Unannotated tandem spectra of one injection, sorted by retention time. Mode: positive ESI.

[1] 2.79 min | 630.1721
M/Z        INTENSITY
85.023     58
129.051    86
147.063    103
153.016    119
177.054    130
195.028    59
281.067    40
303.087    999
304.090    168
331.105    74
345.099    40
377.054    82
395.067    42
413.124    38
431.133    76
449.147    197
450.150    49
465.141    212
466.151    57
476.117    207
477.119    87
630.171    186

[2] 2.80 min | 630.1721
M/Z        INTENSITY
85.023     118
129.051    134
137.059    41
147.061    93
153.015    138
171.030    49
177.055    86
178.055    47
251.020    44
303.087    999
304.093    104
331.102    45
345.097    86
377.055    98
431.132    67
449.150    217
465.141    242
466.144    58
476.114    209
521.101    52
611.197    44
630.173    120

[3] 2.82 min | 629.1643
M/Z        INTENSITY
75.040     80
153.016    78
177.053    216
258.050    157
286.050    77
301.072    999
302.082    357
303.083    412
331.125    86
357.019    86
360.286    77
375.028    82
393.045    171
394.060    120
405.077    75
419.057    75
449.148    125
463.125    185
464.132    121
465.138    219
466.143    77
609.181    219

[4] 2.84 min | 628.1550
M/Z        INTENSITY
131.042    162
135.115    173
207.070    283
219.099    179
301.068    479
303.057    318
303.090    999
304.241    231
306.246    208
317.063    306
323.057    323
341.263    243
341.290    271
342.268    185
358.006    185
360.293    208
379.214    191
393.053    277
463.129    456
464.133    231
466.146    248
480.142    173

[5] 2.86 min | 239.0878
M/Z        INTENSITY
91.049     62
133.099    91
135.071    84
144.959    102
161.019    99
161.094    59
193.960    59
214.919    70
219.075    88
228.100    91
239.088    999

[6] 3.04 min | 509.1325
M/Z        INTENSITY
175.034    130
177.051    195
191.082    148
192.083    127
223.190    103
255.119    77
261.129    77
263.143    118
270.063    83
307.126    171
307.151    74
336.121    77
350.175    77
378.023    86
389.161    118
408.128    89
421.157    98
433.163    86
492.195    89
494.175    999
495.188    100
507.223    121

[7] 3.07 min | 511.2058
M/Z        INTENSITY
147.049    138
161.130    100
170.026    104
177.055    292
207.064    142
216.076    127
224.152    119
239.029    115
284.040    104
290.102    104
296.114    115
307.132    234
308.120    142
331.195    123
345.179    146
350.135    165
457.128    119
486.999    119
494.174    999
494.386    108
495.154    146
495.192    415

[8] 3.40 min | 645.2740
M/Z        INTENSITY
95.044     31
147.026    35
175.106    33
192.069    28
196.073    30
244.108    30
255.064    30
281.938    28
283.175    28
285.135    35
299.190    44
315.126    34
347.096    30
365.119    50
397.160    31
421.132    40
483.222    102
484.229    38
637.162    30
642.238    57
643.278    33
645.272    999

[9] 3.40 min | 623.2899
M/Z        INTENSITY
105.066    31
111.119    31
130.070    27
147.105    40
161.131    32
207.135    70
213.002    30
243.903    31
246.926    35
281.175    999
282.179    228
287.038    30
300.184    35
321.240    29
331.130    31
345.098    24
369.192    35
399.186    26
443.228    35
582.776    28
586.219    25
620.203    29

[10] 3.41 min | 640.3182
M/Z        INTENSITY
82.074     77
171.117    113
177.119    93
207.133    86
208.067    73
250.099    150
281.173    999
282.177    460
299.175    148
307.277    88
309.095    91
331.085    119
331.120    119
332.079    80
333.089    97
371.162    73
443.222    93
483.222    141
551.335    77
637.124    97
637.180    84
638.220    91

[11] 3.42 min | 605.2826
M/Z        INTENSITY
91.052     137
103.034    120
129.069    117
168.073    114
189.128    110
207.066    174
207.136    207
255.153    147
281.175    999
282.183    284
305.183    187
309.169    110
325.278    137
343.279    127
378.223    124
425.212    381
427.235    134
443.233    578
444.234    134
495.116    124
603.238    130
605.286    147

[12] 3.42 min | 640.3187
M/Z        INTENSITY
121.064    135
177.052    166
179.139    131
181.059    135
207.061    414
217.071    131
281.173    999
282.130    140
282.171    353
297.127    140
299.187    170
316.062    148
317.199    140
331.073    497
382.860    175
403.393    170
434.122    270
443.236    214
483.223    371
527.760    148
563.725    205
593.331    166

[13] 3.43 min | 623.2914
M/Z        INTENSITY
123.117    73
147.067    112
207.034    73
207.136    89
251.166    73
281.177    999
282.171    207
283.174    107
300.181    114
321.236    61
325.105    73
327.063    84
336.747    73
361.076    75
407.006    64
443.220    80
457.266    61
479.136    82
526.128    66
535.308    64
572.213    66
621.303    77

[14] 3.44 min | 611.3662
M/Z        INTENSITY
121.100    168
123.116    208
135.120    161
137.130    276
149.135    150
165.128    208
177.053    165
231.042    168
273.260    265
289.250    365
301.082    175
307.260    240
309.279    269
310.287    190
327.294    999
328.292    197
345.242    150
345.302    254
463.130    244
554.310    129
609.332    136
611.368    143

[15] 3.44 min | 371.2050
M/Z        INTENSITY
145.098    115
161.098    96
186.075    96
194.051    105
202.112    142
207.061    105
217.084    119
229.104    64
235.996    101
236.048    73
289.103    69
292.142    119
317.069    78
317.127    96
342.069    183
351.106    101
355.063    101
355.127    55
363.739    137
368.988    119
369.407    60
371.204    999

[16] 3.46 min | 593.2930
M/Z        INTENSITY
121.096    185
123.051    192
149.097    185
159.043    244
191.122    281
195.028    222
207.063    474
223.219    222
249.101    215
266.001    215
273.150    207
285.080    392
287.095    999
289.251    370
307.266    407
397.142    192
432.085    185
449.139    200
557.265    192
578.324    244
588.201    259
591.288    289

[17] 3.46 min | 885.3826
M/Z        INTENSITY
146.058    188
157.098    106
177.056    102
217.133    84
224.107    81
231.078    66
260.044    73
260.107    81
261.120    109
286.160    63
295.145    81
307.126    93
330.144    227
331.151    63
378.134    59
385.177    81
403.140    57
465.677    61
481.179    61
531.214    70
729.293    70
885.382    999

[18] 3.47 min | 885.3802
M/Z        INTENSITY
146.054    102
153.087    69
157.096    129
205.046    61
215.081    57
243.295    140
256.143    64
260.069    56
260.101    161
285.118    49
298.122    62
308.054    57
330.147    123
352.111    59
375.171    76
402.139    51
447.701    51
712.234    51
732.227    54
798.355    56
883.342    64
885.382    999

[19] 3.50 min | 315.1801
M/Z        INTENSITY
149.053    838
151.039    612
169.049    612
241.150    999
263.010    354

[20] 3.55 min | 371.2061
M/Z        INTENSITY
98.973     67
116.979    58
147.074    46
154.081    95
158.994    40
193.017    55
207.061    80
272.066    123
273.110    49
281.149    64
286.114    49
296.078    92
300.048    80
317.967    46
319.010    67
346.055    52
347.165    83
361.013    70
371.206    999

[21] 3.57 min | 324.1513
M/Z        INTENSITY
85.027     731
85.063     536
109.098    487
128.983    804
134.994    512
137.051    755
141.048    585
174.985    731
189.056    512
189.974    853
190.096    633
200.068    682
224.938    536
226.063    633
237.028    731
246.006    633
254.131    779
263.013    755
270.295    512
272.239    731
314.138    999
315.143    828

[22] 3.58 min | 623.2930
M/Z        INTENSITY
119.082    64
123.115    50
133.068    59
133.099    57
147.114    59
161.130    110
171.115    91
175.043    57
189.126    74
207.063    52
207.135    175
267.008    50
281.176    999
282.179    241
299.188    170
300.190    67
303.237    64
305.250    95
307.260    65
376.676    95
546.197    58
621.337    58

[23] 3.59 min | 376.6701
M/Z        INTENSITY
187.070    45
198.056    53
235.070    44
243.086    47
270.923    42
274.169    42
275.054    44
282.124    44
290.086    70
297.990    57
306.136    44
312.914    44
318.022    50
322.148    50
331.119    64
331.656    44
339.676    51
345.653    71
354.657    213
355.163    51
368.965    54
376.668    999

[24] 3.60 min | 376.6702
M/Z        INTENSITY
120.042    44
152.106    48
171.047    58
174.051    59
187.144    40
190.094    48
207.056    45
238.050    35
250.123    73
290.118    44
292.143    41
305.118    37
318.669    49
321.151    35
340.659    93
354.656    281
355.152    75
355.666    55
356.664    58
362.681    47
368.685    42
376.669    999

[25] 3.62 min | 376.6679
M/Z        INTENSITY
109.075    82
204.079    75
217.037    107
246.084    97
252.098    88
257.084    88
258.117    75
270.097    163
273.136    122
280.120    132
291.160    204
292.133    122
326.142    119
340.661    324
353.183    129
354.166    82
354.655    933
355.168    302
360.129    75
362.665    91
363.181    88
376.670    999

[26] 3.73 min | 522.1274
M/Z        INTENSITY
122.065    104
147.105    182
163.100    169
171.092    117
180.091    143
191.114    109
202.009    143
232.065    156
238.186    135
274.072    999
274.125    182
275.072    282
290.996    113
302.945    109
316.989    130
331.055    117
353.105    104
410.687    113
423.789    148
431.102    104
433.307    200
522.123    513

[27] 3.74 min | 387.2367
M/Z        INTENSITY
131.056    35
160.077    16
177.108    25
208.070    22
253.804    32
261.023    37
263.070    29
279.033    20
281.069    30
283.030    22
317.170    26
330.146    18
331.032    18
364.999    16
368.276    30
385.218    21
387.236    999

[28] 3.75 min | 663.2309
M/Z        INTENSITY
93.068     229
121.098    445
122.104    158
132.084    253
132.983    129
149.068    124
149.092    999
177.056    120
245.043    120
273.195    163
289.257    158
341.144    139
353.084    363
357.147    148
361.094    167
362.103    186
383.251    124
419.061    124
467.109    153
537.155    129
589.351    134
661.722    129

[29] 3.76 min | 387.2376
M/Z        INTENSITY
130.994    33
137.056    26
177.062    20
192.051    30
225.077    36
236.900    30
245.082    45
260.086    51
261.135    29
287.018    19
305.063    29
312.882    22
331.074    45
333.178    25
333.212    17
359.076    32
371.212    36
372.183    26
375.117    26
385.185    33
387.237    999

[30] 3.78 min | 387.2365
M/Z        INTENSITY
135.112    50
151.071    61
158.998    43
167.023    48
178.054    76
192.070    63
199.076    48
221.093    48
274.848    121
291.072    61
295.098    40
296.963    35
298.126    35
302.122    81
331.203    43
336.097    119
347.075    45
357.103    45
359.946    68
368.067    61
369.090    53
387.237    999

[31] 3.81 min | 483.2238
M/Z        INTENSITY
103.034    88
121.097    142
137.056    147
138.101    88
164.984    147
172.042    181
207.111    142
222.110    113
231.131    122
247.140    181
286.092    108
337.071    118
348.343    240
364.032    191
368.159    147
391.117    98
409.116    196
420.661    166
442.972    103
445.114    108
466.225    157
483.230    999

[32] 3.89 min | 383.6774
M/Z        INTENSITY
148.955    22
177.055    22
186.073    21
197.095    23
214.121    30
262.099    22
264.105    22
298.157    21
313.131    28
330.666    22
343.655    23
359.143    22
359.667    24
360.668    25
361.179    34
368.675    98
369.173    53
369.675    26
374.671    144
375.173    70
375.671    43
383.676    999

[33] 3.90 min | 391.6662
M/Z        INTENSITY
118.057    105
120.089    269
130.046    169
130.062    134
177.007    117
195.062    140
254.057    193
255.105    245
257.179    204
299.173    146
313.070    152
314.095    187
329.100    181
331.088    123
334.146    199
359.151    146
361.078    146
369.148    111
377.315    123
382.207    123
382.661    999
389.186    129

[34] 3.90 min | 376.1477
M/Z        INTENSITY
86.094     40
130.063    123
131.066    68
170.060    37
220.098    58
221.078    37
235.042    65
236.087    42
239.821    57
261.046    32
273.022    44
290.077    44
298.127    39
304.059    39
304.141    44
326.164    50
344.165    37
350.163    50
350.199    58
361.712    40
364.157    42
376.149    999

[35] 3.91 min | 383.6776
M/Z        INTENSITY
166.158    30
173.001    26
188.086    22
206.063    22
242.083    30
260.140    24
262.091    22
292.143    23
298.135    33
304.152    33
306.098    30
341.172    28
341.664    28
345.661    25
347.170    26
347.667    29
360.672    27
368.671    138
369.683    86
374.670    252
375.179    43
383.678    999

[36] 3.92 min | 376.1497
M/Z        INTENSITY
130.061    137
133.068    41
163.999    23
172.040    33
230.062    29
261.079    22
263.124    22
264.103    30
275.066    45
295.117    24
309.053    28
314.164    30
320.106    30
321.115    27
321.137    40
323.067    23
357.865    50
366.686    25
367.145    27
368.177    23
374.144    28
376.148    999

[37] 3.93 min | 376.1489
M/Z        INTENSITY
108.086    32
130.062    222
131.077    48
170.059    83
212.090    34
213.093    29
222.064    32
223.082    45
246.059    33
278.116    33
282.083    30
284.055    30
284.116    38
309.106    31
325.129    42
327.133    73
329.142    32
349.132    41
353.187    33
367.125    42
367.154    32
376.148    999

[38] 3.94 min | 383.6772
M/Z        INTENSITY
115.034    68
130.063    262
131.065    68
180.106    79
243.021    79
247.125    73
254.110    96
266.048    76
272.067    62
277.130    59
279.100    59
304.130    73
326.987    68
330.049    62
341.168    90
354.672    127
360.677    76
365.158    84
368.681    144
374.671    73
375.170    304
383.674    999

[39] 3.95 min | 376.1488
M/Z        INTENSITY
103.050    59
130.062    59
137.056    41
192.032    41
209.186    56
221.035    43
230.086    45
248.058    34
264.100    27
273.063    92
285.134    65
304.062    47
324.081    56
324.122    47
326.083    36
349.151    43
351.140    45
354.993    41
358.957    54
365.140    70
366.119    41
376.147    999

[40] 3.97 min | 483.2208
M/Z        INTENSITY
85.022     69
107.064    76
109.024    65
145.045    62
147.032    72
191.073    72
194.957    69
197.010    86
201.170    69
283.183    72
288.125    89
300.308    76
323.123    103
330.936    89
351.161    120
376.153    76
394.150    72
429.097    86
436.195    120
461.540    65
481.255    165
483.219    999

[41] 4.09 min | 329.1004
M/Z        INTENSITY
149.059    57
153.020    46
158.926    37
170.033    75
237.017    42
239.074    46
257.031    42
267.065    46
271.059    108
272.064    62
283.056    95
285.074    93
290.162    77
295.066    86
296.085    68
299.056    344
312.229    51
313.078    73
314.044    62
314.078    79
314.960    42
329.105    999

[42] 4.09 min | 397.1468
M/Z        INTENSITY
235.164    466
269.139    488
271.147    466
286.097    821
294.146    577
311.958    555
320.908    488
320.947    355
325.093    288
325.122    999
327.124    377
331.118    755
339.350    599
351.125    377
354.364    621
357.970    400
368.903    400
379.151    488
390.829    488

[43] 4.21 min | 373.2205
M/Z        INTENSITY
127.039    90
173.010    72
173.134    72
203.855    83
205.066    107
209.033    59
227.061    72
244.093    103
252.096    110
288.118    76
293.060    96
302.033    69
315.071    90
319.909    86
329.947    48
336.186    65
343.140    65
360.111    62
366.154    72
371.712    86
373.223    999

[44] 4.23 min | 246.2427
M/Z        INTENSITY
228.231    148
246.243    999

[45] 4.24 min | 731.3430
M/Z        INTENSITY
85.060     63
153.121    66
154.089    69
190.049    72
207.063    94
226.076    66
240.068    102
245.945    129
256.162    94
293.209    74
313.203    83
407.239    66
423.098    66
435.195    77
459.057    72
459.262    99
462.488    85
506.512    91
510.927    74
553.180    72
668.353    66
731.350    999

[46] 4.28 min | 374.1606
M/Z        INTENSITY
95.081     81
182.031    71
191.019    66
199.067    81
211.058    109
237.102    66
244.119    109
250.066    69
251.083    66
252.095    203
255.043    79
273.096    71
275.166    84
293.134    140
315.101    76
318.116    214
325.127    999
326.143    137
327.128    71
331.160    74
333.122    280
365.153    69

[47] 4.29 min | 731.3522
M/Z        INTENSITY
145.097    81
147.037    76
163.038    79
166.090    68
185.040    91
201.054    76
207.064    107
225.140    76
300.882    58
306.088    76
329.212    63
334.041    68
374.140    79
425.093    58
468.058    58
487.331    61
508.885    63
569.293    132
607.283    104
683.278    61
729.348    167
731.351    999

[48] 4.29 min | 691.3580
M/Z        INTENSITY
129.054    91
145.095    126
157.107    115
177.133    106
192.087    88
204.108    82
229.148    91
269.178    999
270.173    103
277.080    85
284.075    88
315.191    88
349.242    91
353.188    97
378.098    73
385.909    97
399.125    82
431.232    109
446.228    85
511.283    97
512.292    115
554.725    91

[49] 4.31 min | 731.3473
M/Z        INTENSITY
133.100    96
145.093    107
191.069    88
207.925    119
217.160    103
225.073    96
245.097    92
266.899    88
270.178    100
315.095    96
323.894    111
340.891    92
361.113    92
383.063    107
393.130    103
457.817    103
458.677    92
459.082    96
576.173    96
655.327    92
729.435    127
731.352    999

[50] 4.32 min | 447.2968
M/Z        INTENSITY
151.070    75
176.139    69
201.009    42
280.041    57
282.872    72
304.343    60
351.186    54
383.170    72
397.117    78
442.232    81
443.876    42
445.285    286
445.336    81
447.298    999

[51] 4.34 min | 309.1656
M/Z        INTENSITY
117.089    224
130.991    117
144.026    117
149.098    156
161.014    58
179.067    63
233.090    156
250.042    83
250.157    102
262.074    171
262.893    54
279.078    88
293.214    78
295.050    63
309.167    999

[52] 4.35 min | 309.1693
M/Z        INTENSITY
105.066    84
117.097    107
153.132    84
159.135    110
191.026    58
221.099    101
227.056    71
233.125    91
276.835    104
282.066    75
300.144    88
309.169    999

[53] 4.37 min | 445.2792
M/Z        INTENSITY
117.090    41
119.052    48
142.084    62
149.097    39
194.012    43
208.154    74
250.943    50
264.924    41
267.052    48
269.128    46
277.221    50
285.064    62
287.153    52
291.160    43
299.079    46
302.888    54
370.133    72
384.999    43
386.216    52
388.007    43
412.965    39
445.280    999

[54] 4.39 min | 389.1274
M/Z        INTENSITY
169.012    139
183.013    72
197.009    219
198.013    52
204.080    52
240.028    52
243.068    48
283.111    54
299.067    56
316.068    52
328.314    91
331.082    111
333.088    48
341.074    52
350.950    50
359.030    80
359.077    518
360.082    225
366.013    54
374.102    150
375.102    104
389.123    999

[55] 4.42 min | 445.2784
M/Z        INTENSITY
178.996    47
213.158    45
228.932    40
229.199    40
231.984    51
238.130    62
254.914    68
269.163    38
270.317    40
279.158    38
283.153    36
293.135    68
315.042    40
333.981    55
343.033    36
349.246    38
375.923    45
395.187    45
406.071    55
413.072    36
415.023    60
445.278    999

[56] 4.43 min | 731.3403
M/Z        INTENSITY
97.026     100
129.065    115
173.049    119
205.143    96
269.165    135
280.993    127
351.093    119
353.100    119
369.120    127
378.163    127
403.261    103
403.309    131
407.246    92
411.005    96
411.110    92
499.169    103
530.711    103
569.288    107
604.019    123
650.914    171
689.815    131
731.350    999

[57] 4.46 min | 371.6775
M/Z        INTENSITY
139.071    36
156.058    37
174.996    39
177.118    54
185.076    47
228.061    36
229.098    43
234.097    50
235.177    39
237.110    41
284.159    58
291.084    37
298.153    76
299.102    41
299.128    72
304.141    51
327.653    153
340.661    121
341.673    39
349.664    139
350.171    78
371.678    999

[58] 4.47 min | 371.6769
M/Z        INTENSITY
81.041     70
201.093    78
215.031    78
215.076    75
231.074    78
237.065    73
249.097    78
258.057    80
284.136    70
291.342    75
292.132    88
307.033    70
314.149    91
336.170    78
340.656    324
343.082    228
349.667    91
358.132    78
358.190    91
362.673    80
362.913    73
371.681    999

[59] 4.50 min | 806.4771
M/Z        INTENSITY
107.079    176
109.099    130
120.986    135
123.113    120
159.116    161
229.135    161
364.173    130
373.130    176
440.091    135
440.196    171
523.380    271
541.393    472
541.438    236
542.397    130
542.451    151
545.370    171
567.210    125
619.260    146
662.706    125
767.434    442
786.575    171
806.469    999

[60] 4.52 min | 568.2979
M/Z        INTENSITY
99.041     999
100.046    49
133.097    59
145.103    47
149.015    43
151.098    41
179.140    59
225.083    45
288.899    53
310.140    59
343.176    92
349.176    61
349.216    55
358.091    69
447.166    65
501.236    67
525.021    49
526.062    41
526.222    45
535.501    63
549.340    53
557.064    45

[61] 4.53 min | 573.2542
M/Z        INTENSITY
100.048    55
174.070    58
200.902    64
277.256    64
295.107    70
311.082    61
315.031    55
320.922    64
370.687    83
383.002    55
384.910    101
395.114    64
395.222    101
396.963    61
427.124    61
428.845    80
460.150    80
482.162    80
532.220    58
569.974    80
570.300    162
573.251    999

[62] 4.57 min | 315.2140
M/Z        INTENSITY
103.025    88
118.930    40
149.063    168
169.981    59
209.082    43
281.170    110
291.009    64
294.963    51
297.222    69
299.186    69
313.190    139
315.218    999

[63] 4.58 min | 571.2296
M/Z        INTENSITY
98.023     28
109.024    32
117.016    25
117.067    156
127.036    37
131.080    37
145.049    32
147.056    47
159.027    25
159.115    354
160.119    54
177.128    118
178.136    26
267.135    31
305.162    27
323.175    235
324.175    35
324.203    33
371.142    29
526.460    25
568.292    23
571.232    999

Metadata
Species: Citrus sinensis
Mass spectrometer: maXis 4G
Study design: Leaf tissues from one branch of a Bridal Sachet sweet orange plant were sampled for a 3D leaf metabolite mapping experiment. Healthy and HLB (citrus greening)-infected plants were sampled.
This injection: material: leaf; extract: ethanol (100%)
Data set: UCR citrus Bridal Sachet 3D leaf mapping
